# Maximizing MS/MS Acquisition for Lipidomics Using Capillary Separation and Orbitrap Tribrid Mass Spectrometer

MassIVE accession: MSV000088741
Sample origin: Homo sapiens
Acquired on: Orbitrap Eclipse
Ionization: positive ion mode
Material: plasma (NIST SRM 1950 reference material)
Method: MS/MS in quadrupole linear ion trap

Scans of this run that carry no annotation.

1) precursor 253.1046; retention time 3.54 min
m/z = 57.004 58.945 67.019 68.980 71.017 80.973 83.055 84.975 95.084 97.127 98.979 107.054 109.121 111.105 118.925 123.054 132.952 135.102 137.130 141.048 151.092 175.162 179.073 197.083 217.232 225.136 228.844 235.052
Relative = 831 320 142 327 154 272 204 181 396 265 1000 257 278 246 130 355 211 135 355 802 299 198 472 967 141 227 273 181

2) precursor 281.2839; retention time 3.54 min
m/z = 56.974 66.884 70.962 72.967 81.013 83.018 85.093 88.974 91.089 95.119 97.103 109.103 111.038 123.118 132.952 135.100 137.083 147.019 149.006 149.977 151.055 164.970 197.169 207.215 211.074 225.176 264.984 266.979
Relative = 478 76 77 384 72 129 124 96 476 147 85 168 138 136 91 169 94 146 220 146 325 72 82 80 77 77 357 1000

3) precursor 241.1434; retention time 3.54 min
m/z = 55.011 56.994 69.043 71.058 80.993 83.079 86.013 90.999 92.984 97.003 105.015 107.036 111.018 121.084 123.035 125.032 127.157 135.135 137.075 138.969 157.079 163.189 183.961 184.984 196.848 213.019 215.097 223.069
Relative = 469 1000 847 253 345 568 276 348 700 445 287 386 502 433 292 224 270 526 276 231 350 465 229 533 794 612 228 811

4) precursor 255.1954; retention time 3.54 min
m/z = 57.054 68.920 70.948 80.959 83.088 85.041 87.966 95.108 96.997 99.017 109.149 111.126 114.057 121.079 124.989 135.055 137.031 138.987 141.940 149.091 152.919 155.021 171.198 173.046 195.114 199.011 211.043 236.897
Relative = 1000 400 322 245 411 448 274 444 459 208 453 343 454 154 158 263 315 186 648 245 164 219 195 226 307 712 197 502

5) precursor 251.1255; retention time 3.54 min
m/z = 56.977 58.961 94.998 98.986 106.965 120.128 121.149 123.054 148.975 153.025 191.102 227.966 233.097
Relative = 117 1000 87 258 34 51 31 34 274 62 34 39 131

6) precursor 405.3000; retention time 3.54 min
m/z = 56.964 71.079 85.090 91.060 99.033 135.055 139.978 148.921 167.053 168.119 223.038 224.047 224.951 226.036 226.918 228.103 229.182 237.029 240.083 240.923 241.933 296.166 297.080 298.098 300.101 301.089 302.016 316.133
Relative = 713 600 500 432 238 204 193 762 324 251 480 1000 586 751 708 515 200 192 387 361 351 379 341 906 234 187 587 333

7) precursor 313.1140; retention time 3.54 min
m/z = 54.935 57.041 81.012 91.039 91.992 99.011 149.057 149.999 153.071 225.143 226.053
Relative = 561 39 331 1000 517 83 428 324 41 705 83

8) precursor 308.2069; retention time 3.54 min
m/z = 56.978 58.974 70.948 73.048 87.043 99.935 101.108 117.140 121.033 121.914 123.062 128.859 133.017 150.984 157.146 164.119 170.976 213.039 220.112 230.944 236.234 240.904 248.118 249.141 271.952 285.139 290.335 291.255
Relative = 327 414 101 117 127 121 1000 167 531 238 134 272 181 100 94 284 112 172 82 109 83 95 93 108 107 129 86 167

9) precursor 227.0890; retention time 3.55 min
m/z = 54.909 56.968 72.995 83.034 95.042 107.067 109.114 121.032 123.111 209.084 227.090
Relative = 1000 40 237 639 46 33 56 44 56 77 482

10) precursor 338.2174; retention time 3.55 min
m/z = 58.956 70.006 86.972 97.003 101.056 109.008 111.095 116.891 120.096 121.039 132.885 146.917 157.174 169.062 179.037 182.971 202.227 224.227 233.123 249.990 256.209 284.230 292.269 302.275 303.276 309.672 314.871 320.198
Relative = 295 84 310 221 1000 110 290 91 68 95 106 129 97 141 82 75 101 73 64 76 125 91 114 78 64 83 99 294

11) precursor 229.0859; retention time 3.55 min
m/z = 54.953 69.031 83.035 88.085 95.132 100.098 108.012 109.048 114.128 115.043 142.069
Relative = 69 146 34 40 45 1000 237 30 111 94 34

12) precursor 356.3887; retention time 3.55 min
m/z = 56.959 68.984 70.947 73.053 73.964 83.000 86.950 91.066 92.041 95.078 99.089 107.934 118.065 120.890 129.062 142.106 149.103 161.128 199.994 208.091 211.063 242.089 264.716 270.027 284.772 285.157 285.905 289.741
Relative = 167 39 89 593 99 49 57 544 228 43 33 33 34 49 44 36 101 88 31 49 53 34 39 72 186 278 1000 103

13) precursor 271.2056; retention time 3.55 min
m/z = 54.956 56.950 69.005 70.938 80.978 85.017 88.065 95.042 96.975 99.001 100.087 101.036 109.072 119.161 120.970 123.144 130.050 133.178 142.025 147.069 156.963 160.976 173.040 198.986 211.151 215.176 229.020 253.283
Relative = 244 156 74 77 112 84 512 86 128 190 218 95 120 48 73 76 472 66 1000 59 51 51 61 44 66 64 347 68

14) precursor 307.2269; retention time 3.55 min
m/z = 56.951 58.941 98.907 120.971 123.140 125.028 127.018 133.106 135.141 145.179 149.085 163.096 165.186 169.029 173.090 181.031 190.978 213.104 219.183 229.189 234.994 243.004 247.171 248.870 249.206 261.096 263.231 289.049
Relative = 109 204 141 1000 72 38 37 75 44 40 126 47 46 45 52 36 38 456 41 40 47 44 53 39 116 54 48 105

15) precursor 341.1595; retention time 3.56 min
m/z = 72.992 80.995 91.028 99.035 324.941
Relative = 423 43 379 1000 109

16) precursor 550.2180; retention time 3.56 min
m/z = 149.004 149.989 166.837 167.157 168.003 221.039 222.144 223.112 224.212 225.096 226.128 226.988 227.993 238.955 239.988 241.049 242.108 295.154 296.027 297.140 298.191 300.149 300.915 302.033 319.216 370.053 371.109 372.121
Relative = 354 151 248 187 162 561 402 672 455 361 242 482 296 877 1000 727 462 229 401 463 176 160 214 291 170 166 185 651

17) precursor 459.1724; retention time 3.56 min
m/z = 73.018 90.926 148.974 150.057 167.043 167.948 181.961 221.076 222.103 225.024 226.029 226.875 228.090 230.025 239.069 240.056 281.125 281.952 285.932 295.184 296.116 298.983 300.022 300.354 313.788 356.063 370.116 421.753
Relative = 223 272 621 256 967 290 155 558 439 1000 839 130 197 67 710 737 84 178 212 135 242 438 548 248 82 118 119 92

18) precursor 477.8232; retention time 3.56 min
m/z = 114.111 148.947 165.062 167.091 168.904 221.027 222.868 224.091 225.119 225.972 227.019 227.860 229.112 239.063 241.006 296.034 297.079 298.043 299.761 300.236 300.978 302.204 355.846 370.095 372.100 378.136 411.032 422.738
Relative = 198 289 173 517 230 261 240 219 304 173 589 532 205 270 372 164 439 215 531 186 307 222 302 199 1000 177 300 309

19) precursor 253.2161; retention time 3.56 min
m/z = 54.920 56.971 59.041 66.998 69.023 70.942 81.084 83.061 84.969 95.109 97.112 99.022 104.970 107.110 121.122 123.087 135.165 137.046 140.979 150.944 155.042 163.007 177.150 178.942 197.088 211.214 229.019 235.004
Relative = 116 432 117 114 143 149 247 282 176 223 192 892 128 148 155 331 138 151 642 182 163 118 149 179 1000 152 170 202

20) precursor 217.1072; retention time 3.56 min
m/z = 76.989 95.050 105.072 141.009
Relative = 53 1000 151 310

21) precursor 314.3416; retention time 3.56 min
m/z = 54.959 56.955 81.033 91.007 92.037 99.040 148.977 149.923 153.042 225.101 225.874
Relative = 744 47 460 1000 526 99 380 310 41 978 38

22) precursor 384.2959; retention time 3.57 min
m/z = 59.042 69.061 70.979 85.977 111.000 116.948 133.106 137.064 156.149 167.049 175.033 184.176 200.100 210.115 217.023 228.127 242.926 252.144 256.863 300.080 301.082 324.401 328.147 331.046 338.083 339.045 366.348 367.260
Relative = 1000 188 230 217 180 270 207 228 188 187 171 287 180 232 199 162 378 165 176 222 173 160 254 334 222 270 161 310

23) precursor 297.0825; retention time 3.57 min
m/z = 54.920 68.981 71.024 83.029 87.038 88.074 91.017 92.029 93.095 94.996 97.113 98.928 112.047 113.024 133.146 156.073 175.170 181.999 210.113 213.961 226.025 226.998 227.999 230.046 234.993 238.160 256.080 284.055
Relative = 131 205 65 149 124 133 307 125 113 92 95 193 68 83 67 77 108 78 77 67 652 452 1000 224 150 95 72 320

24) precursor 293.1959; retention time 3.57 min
m/z = 56.925 58.922 60.046 85.898 100.031 101.005 102.081 122.112 149.991 156.975 160.916 164.121 171.092 175.182 182.085 187.104 196.045 203.039 208.087 208.883 220.041 221.065 238.212 249.111 258.040 259.283 268.246 276.285
Relative = 734 500 252 178 115 705 495 183 165 810 399 214 1000 135 305 218 190 546 123 152 190 629 482 229 115 196 135 189

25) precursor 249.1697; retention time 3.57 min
m/z = 54.979 56.961 58.964 81.068 83.115 86.038 95.086 98.957 107.134 109.056 119.072 123.116 133.155 147.096 149.181 150.903 158.910 159.960 161.014 163.068 175.106 178.930 189.236 193.047 213.025 215.010 221.157 231.134
Relative = 87 463 256 114 91 127 122 67 168 124 63 227 231 61 74 80 114 148 1000 66 115 84 118 792 80 70 78 162

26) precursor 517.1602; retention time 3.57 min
m/z = 73.003 91.022 110.946 119.883 129.004 221.018 225.069 226.011 227.004 228.257 239.032 266.831 284.751 294.968 295.753 299.087 303.942 313.166 345.237 354.774 359.011 401.060 404.668 442.937 449.150 470.728 481.025 482.381
Relative = 115 165 41 53 55 426 883 116 190 60 1000 48 60 91 41 120 44 164 54 77 52 45 54 47 46 80 59 41

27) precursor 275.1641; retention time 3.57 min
m/z = 56.896 70.965 81.087 83.111 85.094 86.086 92.914 95.100 104.966 107.129 109.056 121.150 123.114 132.933 135.156 144.917 148.970 155.100 159.179 161.047 163.208 173.173 188.970 198.970 205.053 218.828 229.023 257.233
Relative = 347 461 416 428 567 275 335 349 712 402 369 872 269 268 294 369 432 579 429 1000 612 708 334 561 377 392 287 780

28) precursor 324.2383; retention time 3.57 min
m/z = 56.942 58.989 87.914 98.890 100.945 108.952 113.039 114.996 117.098 127.145 130.968 142.998 149.085 152.163 164.082 167.807 182.953 189.143 191.204 204.038 205.864 225.970 239.748 250.080 289.240 301.001 306.062 306.745
Relative = 151 1000 178 142 535 98 144 514 219 101 143 145 133 128 328 112 212 125 99 143 94 170 102 124 202 94 312 113

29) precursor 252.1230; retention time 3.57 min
m/z = 56.985 59.020 59.995 69.083 81.079 93.047 98.946 100.987 109.150 120.030 121.054 123.030 140.184 149.833 151.168 162.965 170.979 191.150 192.105 193.201 195.900 207.858 210.141 224.085 228.831 234.021 234.825 235.215
Relative = 368 1000 322 89 158 157 94 232 84 82 97 109 73 74 128 109 82 151 161 143 363 73 82 93 198 136 151 328

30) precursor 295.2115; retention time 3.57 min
m/z = 56.981 73.072 91.071 225.028 226.967
Relative = 37 219 242 1000 143

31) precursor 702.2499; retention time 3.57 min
m/z = 90.918 167.086 224.826 226.156 226.779 227.973 229.940 239.081 240.205 241.140 283.052 284.761 290.147 295.940 298.070 299.150 300.316 300.900 301.351 311.045 324.867 357.246 357.982 371.166 381.727 417.271 588.472 684.004
Relative = 177 159 174 355 214 143 260 305 504 1000 178 206 192 136 144 358 161 408 185 144 144 331 140 184 173 162 141 146

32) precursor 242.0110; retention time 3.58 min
m/z = 56.989 68.962 85.074 85.996 88.095 100.067 108.943 114.042 121.131 126.113 129.855 154.943 156.997 158.003 159.933 176.021 178.006 179.100 181.989 186.238 196.025 197.107 198.044 200.042 214.057 215.968 224.161 233.958
Relative = 184 84 122 572 89 94 80 338 68 618 135 85 135 985 617 714 77 76 68 105 215 126 69 292 204 1000 137 181

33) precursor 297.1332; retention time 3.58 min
m/z = 54.968 56.993 68.928 71.042 73.029 74.983 81.066 82.952 84.954 91.077 91.951 93.015 97.104 109.076 111.093 149.129 225.141 225.789 226.160 227.066 229.028 261.080 279.075 280.919 283.055 297.133
Relative = 156 180 57 56 217 67 90 50 39 194 34 93 43 37 34 37 381 53 72 1000 97 43 35 39 143 212

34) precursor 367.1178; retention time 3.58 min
m/z = 56.966 58.890 69.053 70.958 81.046 98.885 102.982 137.073 175.065 189.024 190.840 196.974 203.072 207.155 225.868 237.004 243.045 243.970 251.034 253.009 279.279 281.336 288.734 296.819 304.009 306.953 324.798 349.260
Relative = 225 466 153 73 111 101 98 113 72 76 90 103 89 84 102 79 121 1000 94 92 84 82 93 76 139 95 73 334

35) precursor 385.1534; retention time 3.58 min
m/z = 73.031 75.026 91.080 99.123 149.004 151.029 161.954 167.049 169.020 221.099 222.084 223.048 225.048 226.016 227.089 229.039 238.949 239.906 240.242 241.067 244.840 245.893 296.021 297.193 298.019 298.779 299.153 300.975
Relative = 144 59 223 53 322 82 53 202 101 237 145 310 525 301 1000 113 281 96 61 336 69 62 57 152 65 68 76 260

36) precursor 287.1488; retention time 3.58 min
m/z = 54.902 56.961 62.947 64.921 68.988 71.088 73.023 81.039 83.039 84.978 95.082 97.126 98.954 105.142 109.027 116.986 124.923 133.116 143.144 144.920 161.099 161.978 162.993 177.078 213.156 215.177 229.162 269.069
Relative = 192 89 101 98 300 114 164 213 140 92 100 123 1000 121 98 85 114 83 112 88 154 288 139 91 102 115 91 227

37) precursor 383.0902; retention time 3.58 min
m/z = 83.115 94.909 126.105 150.864 197.041 209.988 214.082 215.903 216.990 218.970 241.013 242.056 242.789 259.884 266.876 285.095 286.926 292.990 299.814 315.036 323.075 325.117 326.793 327.190 337.296 340.025 341.195 365.303
Relative = 63 56 111 59 87 90 57 320 131 94 126 1000 90 285 76 97 63 73 61 69 81 74 162 241 88 75 104 196

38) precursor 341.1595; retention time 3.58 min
m/z = 54.995 55.976 56.992 69.021 73.035 73.993 83.942 88.048 91.063 92.079 111.901 128.870 154.933 179.990 194.959 228.794 239.253 255.109 258.105 261.272 261.807 283.858 286.196 288.811 289.168 324.080 325.832 326.163
Relative = 161 105 92 82 1000 336 43 45 804 253 48 57 53 59 54 46 41 46 57 52 43 51 47 87 52 92 167 220

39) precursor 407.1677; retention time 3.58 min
m/z = 56.959 81.109 86.000 120.975 125.000 195.986 202.250 221.119 222.034 226.940 227.979 233.777 249.193 250.883 268.840 274.886 296.968 300.018 303.927 320.912 328.980 343.237 347.005 347.884 371.306 389.182 390.346 407.167
Relative = 269 140 149 218 156 171 201 162 144 208 193 127 135 269 124 170 130 145 122 178 129 130 236 162 139 127 132 1000

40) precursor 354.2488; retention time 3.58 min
m/z = 56.961 58.960 87.048 88.119 101.012 103.042 117.154 129.094 130.048 130.997 149.028 160.000 177.175 185.823 206.930 225.084 226.193 239.103 245.157 256.016 273.086 285.890 298.211 301.139 309.182 319.196 336.220 336.991
Relative = 218 480 1000 172 107 444 115 68 65 122 149 69 80 74 92 82 82 94 66 121 102 82 68 83 70 88 93 88

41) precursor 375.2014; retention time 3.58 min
m/z = 91.018 95.051 97.129 98.992 129.026 135.944 189.012 213.082 215.096 239.214 251.135 254.161 273.980 278.984 283.259 287.030 289.010 302.889 305.256 316.974 321.167 321.867 329.073 339.265 347.103 357.246 358.803 359.144
Relative = 194 238 211 1000 150 157 294 304 143 278 192 383 177 155 128 218 374 199 151 219 152 143 208 190 146 625 287 126

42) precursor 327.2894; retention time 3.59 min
m/z = 54.962 57.038 58.957 67.041 68.973 71.067 85.065 95.114 98.998 112.988 133.056 151.869 153.082 160.843 168.897 171.129 175.111 215.006 228.018 229.172 232.984 251.064 309.126
Relative = 30 73 33 34 38 35 58 82 1000 32 39 53 182 30 50 74 104 35 55 56 302 138 93

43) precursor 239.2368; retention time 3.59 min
m/z = 44.939 57.019 58.986 69.065 72.959 81.066 83.107 84.884 88.993 90.948 94.957 97.069 105.060 109.077 118.989 121.130 123.027 133.094 134.966 137.039 148.844 163.053 165.004 170.938 179.103 182.962 193.121 221.110
Relative = 268 190 91 42 432 64 61 45 232 408 86 67 212 85 80 47 130 66 44 49 41 100 60 44 65 40 56 1000

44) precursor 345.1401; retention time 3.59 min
m/z = 86.123 95.011 98.964 107.033 107.997 113.985 125.000 134.899 149.122 172.938 175.195 185.098 193.073 204.002 204.934 213.260 221.883 222.821 223.172 228.141 256.058 274.966 283.041 286.204 293.009 314.036 318.299 328.096
Relative = 150 189 603 135 1000 145 136 137 87 86 88 133 102 240 104 102 111 188 134 103 179 165 109 88 256 92 105 114

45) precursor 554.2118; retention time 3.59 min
m/z = 148.980 157.028 167.044 169.053 220.947 222.044 222.943 223.275 224.983 226.065 227.134 239.091 240.072 241.017 242.073 243.001 297.033 299.046 300.977 301.340 302.057 325.835 354.893 357.076 357.789 359.193 373.114 494.407
Relative = 234 147 242 151 152 450 357 517 438 267 520 1000 394 790 235 146 509 574 214 155 132 193 486 285 168 150 150 143

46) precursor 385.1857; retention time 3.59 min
m/z = 72.960 73.987 91.049 99.097 148.918 150.017 166.981 167.938 219.017 221.110 221.986 225.019 226.011 226.963 227.928 239.014 239.994 244.943 262.867 281.906 295.028 295.860 296.273 298.979 299.370 300.110 314.044 327.072
Relative = 214 115 162 73 258 117 136 48 123 315 360 855 1000 127 106 458 470 144 89 86 60 70 122 102 49 255 73 74

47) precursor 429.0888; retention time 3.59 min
m/z = 57.075 71.093 81.000 121.065 122.015 139.128 140.164 157.016 185.086 186.038 203.096 204.049
Relative = 127 182 49 83 48 262 161 40 238 126 1000 618

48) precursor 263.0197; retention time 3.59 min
m/z = 56.928 70.941 84.922 92.955 95.114 101.130 112.972 117.076 118.857 121.025 123.048 134.960 137.123 145.052 147.039 148.997 160.931 161.886 162.959 165.065 177.083 191.052 204.212 207.031 216.839 217.238 218.852 245.034
Relative = 651 275 324 367 655 509 748 470 360 378 1000 379 359 840 442 552 340 298 646 313 421 311 325 865 425 484 342 828

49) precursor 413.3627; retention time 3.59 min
m/z = 56.974 58.933 70.987 84.952 96.986 100.940 117.052 125.973 127.849 129.050 150.945 162.890 171.010 188.994 205.046 233.142 254.866 277.238 287.109 301.042 301.344 313.108 315.352 336.094 337.311 338.843 349.093 395.145
Relative = 146 116 598 472 170 319 115 107 114 296 104 106 416 166 256 110 175 152 212 1000 506 96 272 199 122 136 100 199

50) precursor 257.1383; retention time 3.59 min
m/z = 56.960 69.035 70.983 81.025 82.998 85.060 89.117 95.030 97.011 99.064 107.989 109.049 119.030 122.143 126.998 133.069 135.984 137.105 141.086 159.023 162.902 182.936 199.053 201.159 211.080 213.006 229.253 238.883
Relative = 388 191 137 131 125 150 168 205 168 177 1000 339 140 322 162 130 528 117 117 201 90 89 112 99 220 124 159 206

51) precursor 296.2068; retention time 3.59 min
m/z = 56.914 58.956 72.998 73.979 86.979 91.027 92.019 225.086 226.020 227.084 227.994
Relative = 42 35 225 94 73 191 93 382 1000 56 129
